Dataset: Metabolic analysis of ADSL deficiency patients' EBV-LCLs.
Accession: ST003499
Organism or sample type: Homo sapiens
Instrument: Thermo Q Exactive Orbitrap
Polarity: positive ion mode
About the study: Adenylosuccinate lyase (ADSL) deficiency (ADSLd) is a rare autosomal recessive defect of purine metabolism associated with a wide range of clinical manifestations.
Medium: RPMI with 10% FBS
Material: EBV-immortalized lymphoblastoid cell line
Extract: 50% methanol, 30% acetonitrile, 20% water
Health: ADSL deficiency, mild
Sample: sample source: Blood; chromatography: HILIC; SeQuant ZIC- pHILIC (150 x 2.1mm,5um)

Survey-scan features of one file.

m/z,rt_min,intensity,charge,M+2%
182.056,2.93,8.7e4,-,-
370.233,2.93,8.4e4,-,-
139.050,2.95,1.8e5,-,-
85.027,2.95,1.3e5,-,-
237.170,2.95,1.0e5,-,-
232.191,2.97,2.3e5,-,-
402.358,2.97,2.0e5,-,-
176.038,2.97,1.9e5,-,-
611.184,2.97,9.2e4,-,-
318.900,2.99,1.1e5,-,-
243.103,3.01,2.8e5,-,-
264.082,3.01,1.3e5,-,-
445.165,3.04,1.3e5,-,-
187.058,3.04,1.2e5,-,-
416.212,3.04,1.0e5,-,-
187.999,3.04,8.9e4,-,-
208.064,3.08,1.2e5,-,-
105.954,3.08,1.0e5,-,-
362.023,3.08,8.4e4,-,-
251.077,3.10,1.4e5,-,-
342.336,3.10,1.1e5,-,-
190.957,3.10,1.0e5,-,-
137.046,3.10,9.6e4,-,-
355.368,3.10,9.6e4,-,-
115.123,3.12,1.3e5,-,-
274.910,3.14,1.5e5,-,-
479.192,3.16,3.0e5,-,-
269.101,3.16,2.1e5,-,-
107.070,3.16,1.1e5,-,-
178.107,3.16,9.4e4,-,-
143.118,3.16,9.2e4,-,-
273.059,3.16,8.3e4,-,-
127.050,3.18,1.6e5,-,-
338.161,3.18,8.5e4,-,-
156.065,3.20,4.0e5,-,-
162.076,3.20,3.6e5,-,-
158.096,3.20,9.0e4,-,-
198.087,3.23,1.0e6,1,-
146.081,3.23,4.4e5,-,-
245.095,3.23,2.7e5,-,-
174.076,3.23,2.5e5,-,-
275.103,3.23,1.7e5,-,-
120.066,3.23,1.1e5,-,-
141.113,3.25,7.7e5,-,-
112.051,3.25,1.9e5,-,-
258.108,3.25,1.3e5,-,-
200.201,3.25,9.8e4,-,-
256.059,3.29,1.2e5,-,-
177.055,3.29,1.1e5,-,-
197.129,3.29,1.1e5,-,-
172.170,3.29,9.0e4,-,-
114.055,3.31,4.1e5,-,-
251.000,3.31,3.9e5,-,-
159.076,3.31,1.4e5,-,-
229.141,3.31,1.2e5,-,-
372.186,3.31,1.1e5,-,-
196.058,3.31,9.3e4,-,-
96.044,3.35,1.6e5,-,-
258.170,3.35,1.5e5,-,-
115.095,3.35,9.4e4,-,-
88.076,3.39,1.1e6,-,-
353.116,3.39,1.6e5,-,-
245.149,3.39,1.1e5,-,-
141.066,3.41,7.0e5,-,-
98.984,3.41,2.8e5,-,-
164.067,3.41,1.0e5,-,-
148.060,3.41,8.3e4,-,-
252.997,3.43,2.6e5,-,-
218.130,3.43,2.0e5,-,-
114.033,3.43,1.1e5,-,-
123.040,3.43,1.0e5,-,-
239.089,3.43,9.5e4,-,-
177.075,3.46,3.8e5,-,-
332.005,3.46,1.5e5,-,-
155.093,3.46,1.2e5,-,-
442.064,3.46,9.6e4,-,-
155.118,3.46,9.6e4,-,-
182.081,3.48,1.0e5,-,-
120.081,3.50,8.7e5,-,-
115.063,3.50,6.6e5,-,-
325.154,3.50,4.1e5,1,-
249.107,3.50,2.4e5,-,-
352.198,3.50,1.6e5,-,-
137.069,3.50,1.2e5,-,-
219.137,3.50,1.1e5,-,-
159.065,3.50,9.9e4,-,-
85.028,3.50,8.6e4,-,-
115.087,3.52,3.6e5,-,-
152.022,3.52,2.1e5,-,-
114.073,3.52,1.8e5,-,-
146.118,3.52,1.6e5,-,-
114.053,3.52,1.5e5,-,-
140.071,3.52,1.1e5,-,-
217.015,3.52,8.5e4,-,-
235.129,3.54,1.3e5,-,-
114.077,3.54,1.3e5,-,-
191.128,3.54,9.2e4,-,-
166.072,3.56,8.7e5,-,-
147.113,3.56,1.4e5,-,-
158.118,3.58,9.4e5,1,-
228.269,3.58,8.5e5,1,-
210.134,3.58,7.0e5,-,-
229.155,3.58,3.7e5,-,-
98.984,3.58,2.9e5,-,-
114.080,3.58,1.3e5,-,-
113.071,3.58,9.3e4,-,-
151.087,3.58,8.4e4,-,-
141.113,3.60,9.4e5,1,-
203.103,3.60,7.3e5,-,-
188.035,3.60,1.4e5,-,-
288.225,3.60,1.3e5,-,-
175.108,3.62,2.1e5,-,-
145.061,3.62,1.8e5,-,-
332.999,3.62,1.7e5,-,-
215.125,3.64,2.7e5,-,-
250.043,3.64,1.7e5,-,-
189.073,3.66,5.8e5,-,-
207.113,3.66,4.4e5,-,-
159.076,3.66,1.6e5,-,-
263.110,3.66,8.4e4,-,-
204.107,3.66,8.3e4,-,-
186.076,3.68,2.8e5,-,-
190.086,3.68,1.7e5,-,-
229.141,3.68,1.3e5,-,-
149.060,3.68,1.3e5,-,-
140.071,3.68,1.0e5,-,-
275.258,3.68,9.7e4,-,-
98.984,3.71,2.9e5,-,-
178.086,3.71,2.8e5,-,-
210.050,3.71,2.5e5,-,-
252.144,3.71,1.2e5,-,-
242.284,3.71,1.1e5,-,-
131.049,3.71,1.0e5,-,-
224.186,3.71,8.5e4,-,-
103.054,3.73,4.3e5,-,-
118.065,3.73,2.3e5,-,-
144.081,3.73,1.9e5,-,-
156.102,3.73,1.3e5,-,-
107.049,3.73,9.7e4,-,-
123.040,3.73,8.6e4,-,-
246.133,3.75,1.3e5,-,-
159.113,3.75,1.2e5,-,-
172.110,3.75,9.7e4,-,-
206.102,3.75,9.1e4,-,-
227.139,3.77,1.9e5,-,-
204.133,3.77,1.2e5,-,-
89.071,3.77,1.1e5,-,-
265.139,3.77,9.2e4,-,-
212.064,3.77,8.9e4,-,-
326.146,3.77,8.7e4,-,-
261.088,3.79,2.9e5,-,-
101.068,3.79,9.2e4,-,-
302.147,3.81,1.1e5,-,-
406.203,3.83,1.4e5,-,-
248.160,3.83,1.4e5,-,-
275.103,3.85,2.5e5,-,-
258.991,3.85,1.3e5,-,-
261.121,3.87,6.5e5,-,-
303.056,3.87,2.8e5,-,-
212.127,3.87,1.2e5,-,-
172.080,3.87,1.2e5,-,-
216.066,3.89,7.0e5,-,-
131.053,3.89,5.2e5,-,-
194.118,3.89,3.7e5,-,-
335.158,3.89,2.3e5,-,-
214.099,3.89,2.3e5,-,-
240.109,3.89,2.1e5,-,-
198.087,3.89,1.9e5,-,-
212.087,3.89,1.8e5,-,-
342.202,3.89,1.4e5,-,-
117.091,3.89,9.0e4,-,-
139.098,3.92,3.7e5,-,-
191.111,3.92,2.4e5,-,-
200.054,3.92,2.0e5,-,-
476.062,3.92,1.1e5,-,-
212.103,3.94,1.6e5,-,-
360.047,3.94,1.1e5,-,-
188.128,3.94,9.2e4,-,-
241.079,3.96,1.0e6,1,-
187.108,3.96,5.6e5,-,-
215.040,3.96,1.5e5,-,-
175.002,3.96,1.3e5,-,-
385.101,3.98,2.6e5,-,-
273.167,3.98,2.5e5,-,-
174.992,3.98,1.1e5,-,-
432.068,3.98,1.0e5,-,-
197.117,3.98,9.5e4,-,-
325.038,4.00,5.0e5,-,-
174.014,4.00,4.0e5,-,-
201.124,4.00,2.7e5,-,-
149.117,4.00,1.1e5,-,-
214.006,4.02,1.9e5,-,-
298.083,4.02,1.5e5,-,-
184.061,4.02,1.3e5,-,-
212.062,4.02,1.1e5,-,-
181.122,4.04,1.0e5,-,-
218.102,4.04,9.3e4,-,-
117.066,4.04,9.2e4,-,-
220.182,4.04,8.5e4,-,-
262.165,4.06,3.7e5,-,-
